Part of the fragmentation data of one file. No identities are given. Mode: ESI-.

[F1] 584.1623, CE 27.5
59.0125 12
61.9870 999
165.0546 13

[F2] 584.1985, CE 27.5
61.9870 999
69.2743 11

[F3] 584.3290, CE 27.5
59.0125 12
61.9870 999

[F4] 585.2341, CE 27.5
61.9870 47
93.0334 46
121.0284 71
122.0363 129
149.0235 377
150.0314 965
151.0343 39
164.0471 80
165.0549 999
166.0583 46
180.0421 65
195.0657 538
327.1243 45
328.1310 83
329.1027 61
341.1034 75
344.1259 78
359.1500 193
371.1498 137
507.2021 84
537.2133 391
538.2166 77

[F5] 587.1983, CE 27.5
59.0413 21
73.0281 29
85.0283 25
191.0554 999
192.0597 34
233.1027 58
303.2675 20
339.2092 23
353.0882 135
354.0937 34
415.2242 22
574.3874 26

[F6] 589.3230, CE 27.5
61.9870 10
72.9918 22
75.0075 999
76.0109 15
277.2175 17
505.2609 10

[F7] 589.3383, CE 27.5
59.0124 10
68.9969 43
72.9918 133
96.9920 16
100.9872 13
112.9871 99
124.9870 128
140.9820 557
141.9899 999
142.9978 360
162.0613 11
191.8181 11
199.1294 10
464.9953 10
572.9185 10
589.3424 11

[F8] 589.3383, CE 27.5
60.9919 12
68.9969 36
72.9919 78
96.9920 12
100.9871 13
112.9869 85
124.9870 72
140.9821 462
141.9899 999
142.9978 260
144.0008 10
545.2433 10

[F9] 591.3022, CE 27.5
59.0125 121
61.9870 379
71.0125 99
73.0282 182
83.0490 58
85.0283 66
89.0234 37
93.0334 458
96.9588 48
99.0076 52
99.0441 54
101.0233 58
111.0441 167
131.0335 27
137.0235 118
143.0345 35
155.0340 94
161.0447 27
173.0447 999
174.0487 42
399.2385 120
531.2786 61

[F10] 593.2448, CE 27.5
59.0125 136
60.9918 161
61.9870 204
71.0125 43
85.0286 20
87.0073 15
88.9868 999
89.0232 23
93.0333 22
96.9591 66
101.0231 31
113.0234 19
121.0285 17
136.9905 18
137.0234 19
191.0551 16
285.0767 44
299.0175 23
371.2423 27
399.2361 15
417.2501 26
507.1443 16

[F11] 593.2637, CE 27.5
61.9870 79
71.0126 59
78.9845 52
79.9561 341
80.9639 574
87.0075 32
94.9796 142
101.0232 21
106.9795 30
122.9747 50
125.0234 23
134.9745 34
148.9905 44
152.9855 57
164.9852 77
182.9964 21
206.9966 34
225.0072 166
299.0443 31
455.1596 25
495.1887 25
593.2634 999

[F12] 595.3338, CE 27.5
59.0126 185
61.9870 818
71.0127 38
85.0282 30
87.0074 42
89.0234 30
96.9590 135
149.0598 150
151.0024 48
171.1026 38
178.9980 49
179.1071 44
191.0558 37
209.0813 363
243.0298 126
255.0297 212
271.0248 544
272.0285 92
300.0276 999
301.0333 164
373.2592 581
374.2631 61

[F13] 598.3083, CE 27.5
61.9870 999

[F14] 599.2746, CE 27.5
59.0124 10
61.9869 14
79.9561 27
96.9589 999
171.1012 14
209.1180 10
259.0127 34
327.2542 44
339.2541 17
357.2643 171
358.2682 19
407.2123 27
437.2215 305
438.2258 32
599.2742 627

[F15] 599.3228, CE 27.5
59.0125 999
60.0159 10

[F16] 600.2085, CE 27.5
59.0126 17
61.9870 999
79.9561 10
96.9589 165
98.9548 11
125.0229 10
171.1018 38
191.0559 18
209.1176 24
391.1751 25
520.3224 14

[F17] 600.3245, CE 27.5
61.9871 999

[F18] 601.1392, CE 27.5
78.9578 529
96.9592 218
96.9684 999
259.0226 13
503.1598 11
601.1412 34

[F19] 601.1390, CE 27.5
78.9578 600
96.9684 999
259.0227 22
601.1378 30

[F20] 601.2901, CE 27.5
59.0125 22
61.9870 19
79.9560 27
96.9589 999
98.9548 13
259.0130 26
313.2381 16
341.2684 16
359.2802 175
360.2835 16
439.2369 250
440.2402 29
521.3318 15
601.2896 622

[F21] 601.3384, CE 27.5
59.0125 999
499.3074 10

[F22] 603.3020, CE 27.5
55.9157 19
59.0125 63
60.9918 100
71.9393 20
80.0229 23
87.0075 30
88.0029 107
88.9868 594
89.0232 999
96.9588 70
107.0007 25
212.0886 23
230.7794 23
277.2197 24
341.1082 26
481.8256 24
594.9676 25

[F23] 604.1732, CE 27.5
71.0127 57
78.9579 80
85.0283 490
87.0438 53
93.0336 73
96.0443 999
96.9688 161
97.0285 72
99.0077 41
112.0399 40
128.0343 61
129.0184 97
137.0234 39
140.0347 49
141.0181 40
142.0132 151
158.0451 382
191.0552 201
202.0351 188
219.0501 47
262.0568 559
353.0881 189

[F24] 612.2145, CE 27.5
61.9870 999
96.9590 23
225.1121 10

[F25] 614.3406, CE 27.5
61.9870 231
96.9590 170
102.0549 382
115.0503 154
115.0866 119
128.0343 999
129.1023 48
130.0863 192
140.0711 55
146.0450 309
154.0977 118
171.1495 63
172.1079 73
195.0656 49
196.1084 234
214.1192 126
298.2490 55
441.2722 364
485.2978 88
570.3141 900
571.3171 167
614.3405 708

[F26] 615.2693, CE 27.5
59.0125 11
61.9871 33
79.9561 134
80.9639 71
96.9589 897
125.0231 9
125.0961 13
135.0441 9
167.0338 12
171.1021 40
315.0873 28
341.1031 12
345.0981 13
355.2473 13
371.2435 13
373.2593 299
374.2630 35
453.2161 364
454.2191 55
495.1278 13
535.3146 30
615.2689 999

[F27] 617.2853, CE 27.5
59.0125 18
61.9871 41
71.0126 11
79.9561 39
96.9589 999
98.9546 26
191.0553 10
259.0127 24
329.2330 13
357.2654 23
373.2590 19
375.2751 245
376.2759 26
455.2316 286
456.2337 33
537.3284 29
617.2845 768

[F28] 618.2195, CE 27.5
61.9871 999
79.9561 14
96.9590 50

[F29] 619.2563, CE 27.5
78.9577 62
152.9948 31
255.2332 35
401.1413 31
415.1555 21
416.1642 107
430.1812 40
431.1862 21
459.1827 914
460.1855 171
473.1986 142
474.2011 48
504.1818 22
518.1180 33
518.1956 501
518.2701 34
519.1977 75
532.2088 86
533.2195 999
534.2231 171
587.2318 69
619.2565 808

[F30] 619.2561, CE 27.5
78.9576 20
255.2327 29
401.1410 25
415.1563 36
416.1647 121
417.1686 25
430.1802 28
431.1875 21
459.1826 987
460.1860 195
473.1977 157
474.2054 71
501.1952 22
503.1736 26
518.1959 483
519.1978 96
532.2128 91
533.2191 999
534.2225 201
587.2281 71
588.2349 19
619.2559 839

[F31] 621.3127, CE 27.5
59.0125 999
71.0126 529
73.0282 115
83.0126 98
85.0282 227
87.0075 42
89.0232 304
99.0075 50
101.0232 430
113.0234 266
119.0339 123
125.0233 51
143.0339 49
161.0446 120
179.0556 62
399.2382 99
417.2493 232
459.2594 87
561.2919 98
579.3019 948
580.3057 163
621.3135 271

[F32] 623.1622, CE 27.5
68.0251 390
115.9723 396
119.0491 844
163.0392 999
165.0394 678
191.0554 889
273.9480 408
311.0778 562
327.0882 477
403.8794 499
538.1805 496

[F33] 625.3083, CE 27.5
59.0125 10
60.9918 158
61.9871 27
72.9919 22
88.0029 22
88.9869 999
89.0233 55
89.9903 13
96.9591 17
271.0249 12
316.0233 11
371.2437 19
373.2594 45

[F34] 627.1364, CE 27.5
107.0129 71
121.0287 74
135.0443 65
151.0029 298
163.0031 41
178.9980 151
191.0555 37
227.0350 31
243.0298 85
255.0299 192
271.0251 422
272.0304 45
273.0408 29
299.0204 59
300.0278 911
301.0354 999
302.0395 88
447.0937 835
448.0972 110
463.0671 137
481.0781 155
627.1355 197

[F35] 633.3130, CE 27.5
57.0331 48
59.0126 78
61.9869 46
71.0125 83
83.0488 40
89.0227 44
97.0647 152
101.0233 65
123.0805 95
125.0231 37
125.0962 999
126.0994 51
171.1019 89
187.0968 672
209.1178 519
210.1204 32
227.1285 63
253.0921 46
405.1772 80
423.1882 182
615.3005 85
633.3126 955

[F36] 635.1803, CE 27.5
79.9561 100
95.9509 24
96.9589 999
110.9746 72
151.0391 11
165.0552 14
273.0432 12
298.0840 10
313.1074 31
314.1154 13
327.1246 10
328.1302 24
393.0649 26
395.0808 11
407.0789 13
408.0882 49
409.0952 22
451.1069 25
635.1801 600

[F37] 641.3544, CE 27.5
59.0125 16
71.0125 16
101.0234 12
137.0599 80
165.0549 104
183.1385 56
193.1228 13
211.1334 999
212.1369 62
235.0825 13
253.0932 42
447.2236 48
479.3380 168
480.3406 28

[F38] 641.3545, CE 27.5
59.0125 14
71.0126 14
101.0234 14
183.1384 68
193.1228 20
211.1334 999
212.1368 67
235.0819 15
253.0926 45
447.2234 45

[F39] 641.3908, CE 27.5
59.0125 11
61.9870 10
137.0598 607
138.0632 26
152.0469 10
165.0549 700
166.0581 39
173.0601 10
183.1381 21
191.0712 16
211.1335 414
212.1362 28
253.0925 16
447.2239 14
461.3268 20
464.3145 27
479.3379 999
480.3411 157
641.3921 69

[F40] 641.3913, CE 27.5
59.0125 15
61.9871 13
71.0128 12
101.0237 11
137.0599 576
138.0634 30
165.0549 639
166.0582 39
183.1382 34
191.0708 16
193.1222 11
197.1182 10
209.1183 17
211.1336 540
212.1370 50
253.0933 26
447.2236 20
461.3245 17
464.3123 26
479.3380 999
480.3409 166
641.3961 56

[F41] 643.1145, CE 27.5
109.0284 216
123.0076 197
139.0027 318
151.0028 326
154.9975 371
166.9979 303
177.0183 222
178.9978 364
187.0392 215
231.0296 206
243.0295 240
259.0251 359
271.0247 198
287.0198 999
300.0278 271
303.0140 274
315.0149 662
331.0099 983
349.0196 233
507.0964 273
625.0988 244
643.1215 449

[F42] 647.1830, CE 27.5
57.0332 49
81.0335 24
93.0334 31
109.0285 72
111.0442 28
123.0079 27
124.0156 28
125.0235 472
137.0235 190
139.0392 121
164.0107 42
165.0190 131
166.0263 42
167.0342 86
177.0547 33
179.0345 132
191.0559 60
219.0652 89
221.0460 39
261.0766 28
305.0666 999
306.0704 66

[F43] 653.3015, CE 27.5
78.9578 999
149.0001 49
205.1593 22
285.1264 39
355.1682 26
385.1787 11
447.1342 47
653.3014 543

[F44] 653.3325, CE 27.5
59.0124 59
71.0126 61
73.0282 195
83.0489 76
93.0334 542
99.0077 48
99.0441 68
111.0440 220
137.0233 153
143.0340 45
155.0342 96
173.0447 999
174.0479 44
183.1381 47
195.1385 42
205.1228 52
209.1172 52
211.1334 669
223.1334 512
253.0926 54
447.2242 46
459.2229 41

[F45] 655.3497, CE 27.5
61.9869 23
69.0332 16
71.0126 34
73.0283 204
81.0333 32
83.0491 83
85.0282 39
93.0335 583
94.0369 18
99.0077 68
99.0440 66
109.0283 18
111.0442 216
129.0183 31
137.0236 162
143.0339 32
155.0342 111
173.0449 999
174.0485 41
207.1031 24
209.1182 20
211.1335 26

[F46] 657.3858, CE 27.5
59.0126 26
71.0126 27
83.0491 22
101.0232 18
137.0598 509
138.0636 18
165.0549 584
166.0583 29
183.1382 28
191.0705 18
209.1178 415
210.1218 28
211.1334 535
212.1372 39
227.1286 107
235.0828 17
253.0928 50
447.2240 18
477.3210 30
495.3327 999
496.3360 143
657.3862 84

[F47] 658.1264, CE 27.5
61.9870 36
78.9578 12
151.0028 61
163.0029 15
178.9979 30
243.0296 65
254.0212 14
255.0296 166
256.0329 15
271.0248 388
272.0292 41
299.0209 14
300.0274 999
301.0331 160
595.1305 589
596.1334 88

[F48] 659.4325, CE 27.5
59.0126 999

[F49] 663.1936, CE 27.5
60.9917 10
67.0176 27
70.9222 16
71.0126 12
85.0285 49
87.0075 47
93.0335 186
111.0442 28
119.0494 62
145.0285 18
163.0392 71
165.0399 11
173.0450 59
191.0556 999
192.0587 31
337.0932 261
338.0969 27

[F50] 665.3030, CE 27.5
59.0125 340
71.0125 319
73.0282 61
79.0175 45
83.0126 204
85.0282 136
89.0232 122
95.0126 177
99.0076 62
101.0232 224
111.0073 47
113.0233 227
119.0340 54
125.0235 120
127.0028 174
139.0026 103
161.0451 40
201.1129 37
527.2499 999
528.2530 162
557.2593 97
569.2657 40

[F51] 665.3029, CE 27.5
59.0125 322
71.0125 320
73.0282 68
83.0126 234
85.0283 149
89.0231 123
95.0127 177
97.0282 35
99.0077 63
101.0233 222
111.0076 58
113.0234 245
119.0340 64
125.0234 139
127.0026 193
139.0025 95
161.0447 42
247.0455 35
417.2504 42
527.2498 999
528.2535 163
557.2609 111

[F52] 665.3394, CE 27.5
57.0333 40
59.0126 68
61.9871 79
71.0126 55
83.0489 43
89.0231 42
97.0647 124
101.0232 51
113.0231 30
123.0806 92
125.0962 916
126.0996 29
187.0968 630
188.0995 38
209.1178 496
227.1283 43
253.0929 42
405.1782 46
423.1863 129
615.2994 55
633.3130 999
634.3160 177

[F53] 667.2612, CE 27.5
59.0126 755
71.0126 419
72.9917 88
73.0283 323
85.0283 181
87.0076 117
89.0233 356
101.0234 795
103.0390 353
119.0340 152
131.0340 119
143.0340 160
145.0498 104
163.0604 999
205.0713 371
283.0981 243
311.0927 623
312.0961 66
325.1085 73
326.1158 322
341.1396 695
342.1418 78

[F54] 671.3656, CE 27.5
123.0808 15
135.0441 12
136.0521 286
149.0599 41
150.0681 40
162.0672 15
163.0756 19
164.0837 31
165.0914 260
229.1073 14
313.2027 12
321.2070 21
343.2124 52
350.2102 24
427.2835 13
445.2951 18
463.3073 59
491.3016 22
508.3055 17
509.3113 242
510.3158 38
671.3654 999

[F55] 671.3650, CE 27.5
87.0074 12
123.0805 15
136.0521 248
137.0960 10
147.0807 10
149.0601 40
150.0676 28
162.0677 12
163.0754 11
164.0834 22
165.0913 234
166.0941 11
209.1174 12
307.1914 27
343.2124 60
463.3076 101
464.3108 20
491.2993 25
508.3041 23
509.3112 268
510.3145 43
671.3649 999

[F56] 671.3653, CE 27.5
87.0077 12
136.0521 203
149.0601 48
150.0679 25
162.0676 12
163.0756 15
164.0830 21
165.0913 186
209.1178 16
225.1132 12
229.1084 15
321.2075 19
343.2136 42
350.2094 22
427.2849 15
445.2923 14
463.3065 63
491.2999 18
508.2994 23
509.3104 168
510.3121 32
671.3650 999

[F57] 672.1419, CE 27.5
55.9542 32
61.0803 36
68.9495 31
115.8494 32
135.0439 72
151.0029 76
178.9979 58
179.0337 63
191.0556 219
207.7570 37
243.0302 65
255.0299 199
271.0251 422
272.0305 52
300.0276 999
301.0352 281
353.0875 81
354.0919 40
505.4346 37
609.1461 851
609.2991 45
610.1492 124

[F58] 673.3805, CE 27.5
121.0645 12
135.0440 13
136.0520 340
137.0557 18
149.0598 63
150.0678 54
162.0676 20
163.0755 26
164.0836 39
165.0913 316
166.0945 20
209.1181 21
345.2286 82
450.2971 16
465.3221 151
466.3256 25
492.3074 15
493.3166 38
510.3214 25
511.3253 320
512.3268 42
673.3800 999

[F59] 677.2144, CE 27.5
59.0125 207
71.0125 155
73.0281 78
85.0282 32
87.0077 56
89.0232 259
93.0333 229
101.0232 161
111.0440 112
113.0233 91
119.0339 56
137.0235 122
143.0341 47
155.0343 97
161.0443 67
173.0446 312
179.0553 360
221.0660 162
335.0989 90
341.1085 72
503.1618 999
504.1656 115

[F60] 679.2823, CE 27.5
59.0126 379
71.0126 209
72.9919 18
73.0282 85
83.0126 26
85.0282 94
87.0075 20
87.0440 49
89.0232 87
95.0127 18
99.0078 28
101.0233 143
113.0233 84
119.0342 38
125.0232 21
161.0444 34
191.0557 18
251.1647 18
413.2167 23
431.2284 82
473.2392 999
474.2415 105

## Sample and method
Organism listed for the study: Kadsura longipedunculata
Acquired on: Q Exactive
Project: Reference metabolome of Kadsura longipedunculata, several tissues, redundant spectra removed
